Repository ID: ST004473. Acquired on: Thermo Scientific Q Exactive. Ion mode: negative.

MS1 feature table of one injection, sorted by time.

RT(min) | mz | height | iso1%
6.26 | 108.046 | 1.4e5 | -
6.26 | 227.087 | 7.2e4 | -
6.26 | 129.941 | 5.6e4 | -
6.26 | 661.995 | 5.3e4 | -
6.28 | 141.030 | 6.6e4 | -
6.31 | 106.041 | 2.9e5 | -
6.31 | 393.278 | 1.0e5 | -
6.31 | 512.997 | 5.4e4 | -
6.31 | 121.053 | 5.2e4 | -
6.31 | 194.065 | 4.4e4 | -
6.31 | 137.024 | 4.3e4 | -
6.31 | 89.997 | 3.9e4 | -
6.31 | 137.036 | 3.8e4 | -
6.33 | 365.247 | 8.5e4 | -
6.33 | 161.047 | 7.7e4 | -
6.33 | 623.331 | 6.7e4 | -
6.33 | 703.501 | 6.5e4 | -
6.33 | 768.667 | 6.2e4 | -
6.33 | 70.965 | 6.2e4 | -
6.33 | 656.670 | 5.7e4 | -
6.33 | 978.682 | 5.3e4 | -
6.33 | 593.501 | 5.3e4 | -
6.33 | 497.992 | 3.7e4 | -
6.36 | 876.005 | 6.9e4 | -
6.36 | 836.343 | 5.7e4 | -
6.36 | 644.327 | 4.6e4 | -
6.36 | 149.997 | 4.2e4 | -
6.38 | 676.002 | 5.7e4 | -
6.38 | 819.008 | 5.6e4 | -
6.38 | 139.059 | 4.9e4 | -
6.40 | 567.000 | 6.6e4 | -
6.40 | 948.007 | 5.8e4 | -
6.40 | 323.011 | 5.6e4 | -
6.40 | 749.667 | 4.9e4 | -
6.40 | 172.098 | 4.4e4 | -
6.43 | 183.061 | 2.7e5 | -
6.43 | 86.025 | 5.1e4 | -
6.45 | 220.031 | 1.6e5 | -
6.45 | 167.997 | 9.4e4 | -
6.45 | 890.013 | 5.5e4 | -
6.45 | 282.252 | 4.9e4 | -
6.45 | 533.659 | 4.8e4 | -
6.45 | 249.978 | 4.2e4 | -
6.45 | 931.259 | 4.0e4 | -
6.47 | 800.009 | 9.3e4 | -
6.47 | 430.317 | 8.3e4 | -
6.47 | 944.511 | 8.0e4 | -
6.47 | 704.500 | 6.8e4 | -
6.50 | 639.668 | 1.0e5 | -
6.50 | 221.042 | 8.0e4 | -
6.50 | 916.512 | 6.8e4 | -
6.50 | 187.039 | 6.6e4 | -
6.52 | 440.482 | 6.5e4 | -
6.52 | 748.337 | 6.3e4 | -
6.52 | 585.998 | 5.9e4 | -
6.52 | 393.650 | 5.0e4 | -
6.52 | 392.984 | 4.9e4 | -
6.52 | 355.485 | 4.5e4 | -
6.52 | 269.213 | 4.4e4 | -
6.52 | 329.153 | 3.7e4 | -
6.55 | 836.509 | 9.7e4 | -
6.55 | 483.320 | 8.1e4 | -
6.55 | 622.665 | 4.5e4 | -
6.57 | 293.176 | 1.2e5 | -
6.57 | 141.029 | 9.2e4 | -
6.57 | 70.965 | 8.7e4 | -
6.57 | 764.007 | 8.3e4 | -
6.57 | 215.071 | 7.2e4 | -
6.57 | 196.064 | 6.8e4 | -
6.57 | 219.141 | 5.9e4 | -
6.57 | 512.997 | 5.3e4 | -
6.57 | 820.338 | 5.0e4 | -
6.57 | 946.509 | 4.6e4 | -
6.59 | 372.304 | 7.0e4 | -
6.62 | 106.041 | 3.1e5 | -
6.62 | 203.052 | 1.4e5 | -
6.62 | 483.985 | 6.9e4 | -
6.62 | 89.043 | 5.5e4 | -
6.62 | 179.094 | 4.4e4 | -
6.64 | 165.078 | 2.4e5 | -
6.64 | 218.934 | 6.0e4 | -
6.64 | 603.666 | 4.5e4 | -
6.64 | 696.999 | 4.4e4 | -
6.64 | 273.484 | 4.3e4 | -
6.67 | 243.082 | 1.5e5 | -
6.67 | 549.997 | 8.8e4 | -
6.67 | 447.985 | 8.3e4 | -
6.69 | 137.083 | 9.5e4 | -
6.69 | 494.484 | 4.6e4 | -
6.71 | 643.661 | 9.4e4 | -
6.71 | 478.661 | 8.9e4 | -
6.71 | 152.035 | 4.9e4 | -
6.74 | 890.010 | 6.7e4 | -
6.76 | 553.991 | 2.0e5 | -
6.76 | 659.999 | 1.5e5 | -
6.76 | 731.335 | 1.1e5 | -
6.76 | 781.010 | 1.1e5 | 70
6.76 | 675.003 | 1.1e5 | -
6.76 | 589.327 | 9.2e4 | -
6.76 | 764.673 | 9.1e4 | -
6.76 | 942.680 | 7.3e4 | -
6.76 | 679.663 | 6.7e4 | -
6.76 | 163.040 | 4.8e4 | -
6.78 | 659.332 | 1.5e5 | -
6.78 | 691.340 | 7.3e4 | -
6.78 | 891.010 | 6.1e4 | -
6.78 | 945.511 | 6.0e4 | -
6.78 | 946.675 | 4.8e4 | -
6.78 | 184.000 | 4.1e4 | -
6.81 | 841.335 | 6.9e4 | -
6.81 | 749.001 | 5.5e4 | -
6.81 | 221.053 | 5.2e4 | -
6.83 | 106.041 | 2.9e5 | -
6.83 | 837.342 | 2.8e5 | -
6.83 | 784.005 | 1.3e5 | -
6.83 | 554.657 | 1.1e5 | -
6.83 | 143.027 | 8.9e4 | -
6.83 | 819.007 | 7.2e4 | -
6.83 | 87.999 | 7.0e4 | -
6.83 | 72.963 | 7.0e4 | -
6.83 | 392.319 | 6.9e4 | -
6.83 | 919.507 | 5.5e4 | -
6.83 | 179.035 | 5.4e4 | -
6.86 | 785.670 | 1.3e5 | -
6.86 | 840.670 | 1.1e5 | -
6.86 | 838.506 | 9.1e4 | -
6.86 | 929.007 | 7.9e4 | -
6.86 | 296.617 | 7.6e4 | -
6.86 | 837.675 | 7.4e4 | -
6.86 | 924.348 | 6.6e4 | -
6.86 | 367.244 | 4.2e4 | -
6.88 | 838.672 | 3.1e5 | -
6.88 | 518.655 | 1.5e5 | -
6.88 | 501.654 | 1.4e5 | -
6.88 | 586.664 | 9.9e4 | -
6.88 | 392.985 | 7.1e4 | -
6.88 | 978.015 | 6.5e4 | -
6.90 | 692.671 | 2.1e5 | -
6.90 | 481.323 | 1.9e5 | -
6.90 | 241.031 | 1.5e5 | -
6.90 | 429.651 | 1.4e5 | -
6.90 | 875.340 | 1.1e5 | -
6.90 | 499.989 | 6.9e4 | -
6.90 | 917.012 | 5.3e4 | -
6.93 | 783.673 | 2.1e5 | -
6.93 | 766.005 | 1.5e5 | -
6.93 | 945.012 | 1.3e5 | -
6.93 | 837.507 | 1.3e5 | -
6.93 | 834.678 | 1.3e5 | -
6.93 | 839.505 | 9.0e4 | -
6.93 | 252.055 | 8.9e4 | -
6.93 | 243.028 | 6.7e4 | -
6.93 | 756.505 | 6.5e4 | -
6.93 | 390.988 | 6.3e4 | -
6.93 | 171.056 | 5.6e4 | -
6.95 | 695.334 | 4.1e5 | 16
6.95 | 696.665 | 3.9e5 | -
6.95 | 516.659 | 3.6e5 | -
6.95 | 380.490 | 2.2e5 | -
6.95 | 481.989 | 1.9e5 | -
6.95 | 800.675 | 1.4e5 | -
6.95 | 278.477 | 9.9e4 | -
6.95 | 728.006 | 9.6e4 | -
6.95 | 675.669 | 9.5e4 | -
6.95 | 731.002 | 9.1e4 | -
6.95 | 391.653 | 8.0e4 | -
6.95 | 328.983 | 7.9e4 | -
6.95 | 424.992 | 6.7e4 | -
6.95 | 835.510 | 6.3e4 | -
6.95 | 534.992 | 6.2e4 | -
6.95 | 511.999 | 5.6e4 | -
6.97 | 500.988 | 3.5e5 | -
6.97 | 352.989 | 3.4e5 | -
6.97 | 445.988 | 3.3e5 | -
6.97 | 551.994 | 2.8e5 | -
6.97 | 106.041 | 2.7e5 | -
6.97 | 492.487 | 2.7e5 | -
6.97 | 517.324 | 2.5e5 | -
6.97 | 480.658 | 2.4e5 | -
6.97 | 443.991 | 2.2e5 | -
6.97 | 300.984 | 2.2e5 | -
6.97 | 463.655 | 2.1e5 | -
6.97 | 550.662 | 2.0e5 | -
6.97 | 406.991 | 1.9e5 | -
6.97 | 697.996 | 1.8e5 | -
6.97 | 479.326 | 1.7e5 | -
6.97 | 802.005 | 1.6e5 | -
6.97 | 872.676 | 1.6e5 | -
6.97 | 447.985 | 1.6e5 | -
6.97 | 642.996 | 1.5e5 | -
6.97 | 482.655 | 1.3e5 | -
6.97 | 464.321 | 1.3e5 | -
6.97 | 925.680 | 1.3e5 | -
6.97 | 408.655 | 1.2e5 | -
6.97 | 587.995 | 1.2e5 | -
6.97 | 676.335 | 1.1e5 | -
6.97 | 781.676 | 1.1e5 | -
6.97 | 657.335 | 9.9e4 | -
6.97 | 330.980 | 9.8e4 | -
6.97 | 978.682 | 9.6e4 | -
6.97 | 980.679 | 9.5e4 | -
6.97 | 768.667 | 9.3e4 | -
6.97 | 329.982 | 9.1e4 | -
6.97 | 838.339 | 9.0e4 | -
6.97 | 820.339 | 7.5e4 | -
6.97 | 982.009 | 7.5e4 | -
6.97 | 356.483 | 7.5e4 | -
6.97 | 355.485 | 6.9e4 | -
6.97 | 758.502 | 6.7e4 | -
6.97 | 217.062 | 5.2e4 | -
7.00 | 696.000 | 4.1e5 | -
7.00 | 515.327 | 3.5e5 | -
7.00 | 466.984 | 3.4e5 | -
7.00 | 445.322 | 3.3e5 | -
7.00 | 427.654 | 3.2e5 | -
7.00 | 426.989 | 3.2e5 | -
7.00 | 444.656 | 3.2e5 | -
7.00 | 275.481 | 3.1e5 | -
7.00 | 693.337 | 3.0e5 | -
7.00 | 784.338 | 3.0e5 | -
7.00 | 553.325 | 2.9e5 | -
7.00 | 276.480 | 2.9e5 | -
7.00 | 513.996 | 2.9e5 | -
7.00 | 783.007 | 2.8e5 | -
7.00 | 496.994 | 2.8e5 | -
7.00 | 785.004 | 2.8e5 | 35
7.00 | 552.660 | 2.8e5 | -
7.00 | 385.482 | 2.8e5 | -
7.00 | 836.676 | 2.7e5 | 101
7.00 | 434.491 | 2.7e5 | -
7.00 | 543.493 | 2.6e5 | -
7.00 | 551.328 | 2.6e5 | -
7.00 | 428.320 | 2.5e5 | -
7.00 | 172.098 | 2.4e5 | -
7.00 | 428.986 | 2.4e5 | -
7.00 | 326.488 | 2.2e5 | -
7.00 | 405.993 | 2.0e5 | -
7.00 | 277.478 | 2.0e5 | -
7.00 | 641.665 | 2.0e5 | -
7.00 | 767.336 | 1.9e5 | -
7.00 | 677.000 | 1.9e5 | 47
7.00 | 519.987 | 1.9e5 | -
7.00 | 801.340 | 1.9e5 | -
7.00 | 640.999 | 1.8e5 | -
7.00 | 569.995 | 1.8e5 | -
7.00 | 541.496 | 1.8e5 | -
7.00 | 359.979 | 1.8e5 | -
7.00 | 782.341 | 1.7e5 | -
7.00 | 642.331 | 1.7e5 | -
7.00 | 658.667 | 1.7e5 | -
7.00 | 409.321 | 1.7e5 | -
7.00 | 803.335 | 1.7e5 | -
7.00 | 479.992 | 1.7e5 | -
7.00 | 307.974 | 1.7e5 | -
7.00 | 692.006 | 1.6e5 | -
7.00 | 493.486 | 1.6e5 | -
7.00 | 605.663 | 1.6e5 | -
7.00 | 304.979 | 1.6e5 | -
7.00 | 447.319 | 1.6e5 | -
7.00 | 274.483 | 1.6e5 | -
7.00 | 425.657 | 1.5e5 | -
7.00 | 410.652 | 1.5e5 | -
7.00 | 588.661 | 1.5e5 | -
7.00 | 606.994 | 1.5e5 | -
7.00 | 658.001 | 1.4e5 | -
7.00 | 587.330 | 1.4e5 | -
7.00 | 462.324 | 1.3e5 | -
7.00 | 640.334 | 1.3e5 | -
7.00 | 433.493 | 1.3e5 | -
7.00 | 874.673 | 1.3e5 | -
7.00 | 786.336 | 1.3e5 | -
7.00 | 677.666 | 1.2e5 | 75
7.00 | 834.013 | 1.2e5 | -
7.00 | 443.325 | 1.1e5 | -
7.00 | 926.344 | 1.1e5 | -
7.00 | 604.998 | 1.1e5 | -
7.00 | 291.210 | 1.1e5 | -
7.00 | 147.066 | 1.1e5 | -
7.00 | 942.016 | 1.0e5 | 92
7.00 | 698.662 | 1.0e5 | -
7.00 | 979.347 | 1.0e5 | -
7.00 | 461.659 | 1.0e5 | -
7.00 | 176.953 | 9.9e4 | -
7.00 | 194.976 | 9.7e4 | -
7.00 | 787.666 | 9.4e4 | -
7.00 | 164.012 | 9.3e4 | -
7.00 | 546.489 | 9.2e4 | -
7.00 | 661.330 | 9.2e4 | -
7.00 | 871.345 | 8.8e4 | -
7.00 | 143.970 | 8.8e4 | -
7.00 | 917.511 | 8.5e4 | -
7.00 | 925.013 | 8.2e4 | -
7.00 | 572.991 | 7.9e4 | -
7.00 | 555.323 | 7.9e4 | -
7.00 | 231.953 | 7.8e4 | -
7.00 | 129.940 | 7.5e4 | -
7.00 | 201.967 | 7.4e4 | -
7.00 | 430.317 | 7.1e4 | -
7.00 | 357.482 | 6.9e4 | -
7.00 | 876.005 | 6.3e4 | -
7.00 | 622.665 | 5.4e4 | -
7.02 | 110.917 | 4.1e5 | -
7.02 | 623.997 | 3.7e5 | 60
7.02 | 146.967 | 3.6e5 | -
7.02 | 487.494 | 3.0e5 | -
7.02 | 438.485 | 2.9e5 | -
7.02 | 622.000 | 2.5e5 | -
7.02 | 112.999 | 2.5e5 | -
7.02 | 839.339 | 2.4e5 | -
7.02 | 426.323 | 2.4e5 | -
7.02 | 697.331 | 2.4e5 | -
7.02 | 446.653 | 2.4e5 | -
7.02 | 542.494 | 2.1e5 | -
7.02 | 598.493 | 2.1e5 | 57
7.02 | 413.981 | 2.0e5 | -
7.02 | 105.019 | 1.9e5 | -
7.02 | 944.012 | 1.9e5 | -
7.02 | 458.996 | 1.9e5 | -
7.02 | 193.070 | 1.9e5 | -
7.02 | 873.341 | 1.8e5 | -
7.02 | 544.492 | 1.8e5 | -
7.02 | 570.993 | 1.8e5 | -
7.02 | 203.043 | 1.8e5 | -
7.02 | 802.671 | 1.8e5 | -
7.02 | 360.978 | 1.7e5 | -
7.02 | 496.328 | 1.7e5 | -
7.02 | 606.329 | 1.7e5 | -
7.02 | 439.484 | 1.7e5 | 43
7.02 | 874.007 | 1.6e5 | -
7.02 | 514.661 | 1.6e5 | 139
7.02 | 459.994 | 1.6e5 | -
7.02 | 835.011 | 1.6e5 | 100
7.02 | 594.500 | 1.5e5 | -
7.02 | 660.664 | 1.5e5 | -
7.02 | 333.477 | 1.5e5 | -
7.02 | 732.001 | 1.4e5 | -
7.02 | 946.010 | 1.4e5 | -
7.02 | 568.997 | 1.4e5 | -
7.02 | 730.004 | 1.4e5 | -
7.02 | 386.481 | 1.3e5 | -
7.02 | 571.992 | 1.2e5 | -
7.02 | 201.113 | 1.2e5 | -
7.02 | 178.950 | 1.2e5 | -
7.02 | 729.337 | 1.2e5 | -
7.02 | 196.973 | 1.2e5 | -
7.02 | 545.490 | 1.2e5 | -
7.02 | 621.002 | 1.1e5 | -
7.02 | 486.496 | 1.1e5 | -
7.02 | 765.340 | 1.1e5 | -
7.02 | 567.998 | 1.0e5 | -
7.02 | 192.067 | 9.5e4 | -
7.02 | 927.009 | 9.5e4 | -
7.02 | 943.347 | 9.3e4 | -
7.02 | 468.981 | 9.3e4 | -
7.02 | 141.973 | 9.1e4 | -
7.02 | 892.008 | 8.7e4 | -
7.02 | 604.332 | 8.6e4 | -
7.02 | 319.241 | 8.5e4 | -
7.02 | 732.666 | 8.3e4 | -
7.02 | 502.319 | 8.3e4 | -
7.02 | 980.014 | 8.0e4 | -
7.02 | 593.501 | 7.9e4 | -
7.02 | 120.049 | 7.8e4 | -
7.02 | 928.341 | 7.7e4 | -
7.02 | 147.049 | 7.3e4 | -
7.02 | 757.502 | 7.2e4 | -
7.02 | 945.343 | 6.9e4 | -
7.02 | 495.662 | 6.8e4 | -
7.02 | 254.971 | 6.4e4 | -
7.02 | 567.000 | 6.2e4 | -
7.02 | 661.995 | 5.7e4 | -
7.02 | 182.002 | 5.6e4 | -
7.02 | 180.947 | 5.6e4 | -
7.05 | 102.020 | 4.0e5 | -
7.05 | 144.067 | 3.4e5 | -
7.05 | 329.093 | 2.8e5 | -
7.05 | 596.497 | 2.7e5 | -
7.05 | 595.498 | 2.4e5 | -
7.05 | 597.495 | 2.4e5 | -
7.05 | 622.999 | 2.2e5 | -
7.05 | 121.033 | 2.0e5 | -
7.05 | 127.015 | 1.7e5 | -
7.05 | 130.051 | 1.6e5 | -
7.05 | 872.011 | 1.6e5 | -
7.05 | 944.678 | 1.2e5 | -
7.05 | 138.067 | 1.1e5 | -
7.05 | 174.105 | 9.9e4 | -
7.05 | 122.045 | 9.8e4 | -
7.05 | 157.051 | 8.2e4 | -
7.05 | 105.030 | 6.7e4 | -
7.05 | 215.129 | 6.1e4 | -
7.07 | 198.954 | 3.7e5 | -
7.07 | 165.078 | 1.9e5 | -
7.07 | 126.031 | 1.6e5 | -
7.07 | 144.870 | 1.5e5 | -
7.07 | 171.066 | 1.0e5 | -
7.07 | 137.083 | 8.9e4 | -
7.07 | 163.040 | 8.9e4 | -
7.07 | 156.067 | 7.2e4 | -
7.07 | 197.958 | 7.2e4 | -
